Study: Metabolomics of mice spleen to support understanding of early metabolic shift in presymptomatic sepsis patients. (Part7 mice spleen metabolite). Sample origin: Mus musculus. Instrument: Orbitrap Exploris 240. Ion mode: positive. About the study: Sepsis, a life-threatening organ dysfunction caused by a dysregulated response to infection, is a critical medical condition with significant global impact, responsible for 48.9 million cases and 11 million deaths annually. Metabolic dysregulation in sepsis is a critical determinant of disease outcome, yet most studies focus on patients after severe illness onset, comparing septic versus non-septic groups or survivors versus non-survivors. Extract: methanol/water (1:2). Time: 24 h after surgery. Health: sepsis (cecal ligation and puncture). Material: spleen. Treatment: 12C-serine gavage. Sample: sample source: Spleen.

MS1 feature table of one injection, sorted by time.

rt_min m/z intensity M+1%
7.42 830.421 9.1e5 -
7.43 862.862 2.2e6 -
7.43 828.428 2.2e6 -
7.43 796.567 2.2e6 -
7.43 828.187 2.2e6 34
7.43 739.740 2.2e6 -
7.43 350.181 2.1e6 -
7.43 862.611 2.1e6 -
7.43 862.820 2.0e6 -
7.43 766.878 2.0e6 95
7.43 828.387 2.0e6 -
7.43 900.115 2.0e6 -
7.43 828.226 1.9e6 -
7.43 828.469 1.9e6 -
7.43 798.485 1.8e6 -
7.43 739.562 1.7e6 -
7.43 739.812 1.3e6 -
7.43 828.546 1.3e6 -
7.43 766.509 1.1e6 153
7.43 900.161 1.1e6 -
7.43 739.920 1.1e6 -
7.43 900.382 1.0e6 -
7.43 828.146 1.0e6 -
7.43 796.215 9.7e5 121
7.43 766.803 9.1e5 -
7.43 769.097 9.1e5 -
7.43 714.196 6.8e5 -
7.43 741.490 6.0e5 -
7.43 766.765 5.0e5 -
7.43 794.181 4.9e5 -
7.43 793.720 4.4e5 -
7.44 739.705 2.1e6 -
7.44 739.668 1.8e6 -
7.44 739.596 1.7e6 -
7.44 796.681 1.7e6 -
7.44 862.652 1.6e6 -
7.44 862.904 1.6e6 -
7.44 767.322 1.2e6 -
7.44 796.258 1.2e6 110
7.44 900.419 8.9e5 -
7.44 815.295 8.6e5 -
7.44 767.841 8.2e5 -
7.44 862.988 6.8e5 -
7.44 941.121 6.7e5 -
7.44 808.670 5.9e5 -
7.44 863.570 5.7e5 -
7.45 862.779 1.6e6 -
7.46 565.912 1.8e6 -
7.46 706.887 1.5e6 -
7.46 309.227 1.4e6 -
7.46 566.113 1.2e6 -
7.46 707.640 1.1e6 -
7.46 565.711 8.8e5 -
7.47 255.157 6.2e5 -
7.48 167.107 4.1e5 -
7.48 211.133 2.7e5 -
7.50 161.096 2.8e5 -
7.51 563.109 1.4e6 -
7.51 966.245 1.4e6 -
7.51 965.242 1.2e6 -
7.51 937.509 1.2e6 143
7.51 563.309 1.1e6 -
7.51 562.908 8.9e5 -
7.51 773.197 5.9e5 -
7.51 773.400 3.9e5 -
7.52 965.494 2.1e6 91
7.52 772.596 7.4e5 -
7.52 772.796 7.1e5 -
7.52 293.196 4.8e5 -
7.52 170.118 2.7e5 -
7.53 155.107 7.2e5 -
7.55 212.165 1.2e6 -
7.56 158.027 2.1e6 -
7.56 236.072 1.9e6 -
7.56 141.000 4.2e5 -
7.57 197.151 8.3e5 -
7.57 109.065 6.2e5 -
7.57 151.112 4.1e5 -
7.57 315.134 4.1e5 -
7.58 287.149 2.1e6 -
7.58 214.180 2.0e6 -
7.58 347.170 1.2e6 -
7.58 268.188 8.1e5 -
7.58 236.162 7.9e5 -
7.59 227.127 2.7e5 -
7.59 179.143 2.7e5 -
7.61 207.138 1.3e6 -
7.61 417.265 5.9e5 -
7.61 247.130 4.9e5 -
7.62 203.128 1.2e6 -
7.62 216.196 8.2e5 -
7.62 461.291 7.8e5 -
7.62 439.278 6.9e5 -
7.62 225.110 4.7e5 -
7.62 238.178 4.6e5 -
7.62 185.117 3.9e5 -
7.62 217.143 3.7e5 -
7.63 181.122 1.0e6 -
7.63 505.317 8.2e5 -
7.63 483.304 8.2e5 -
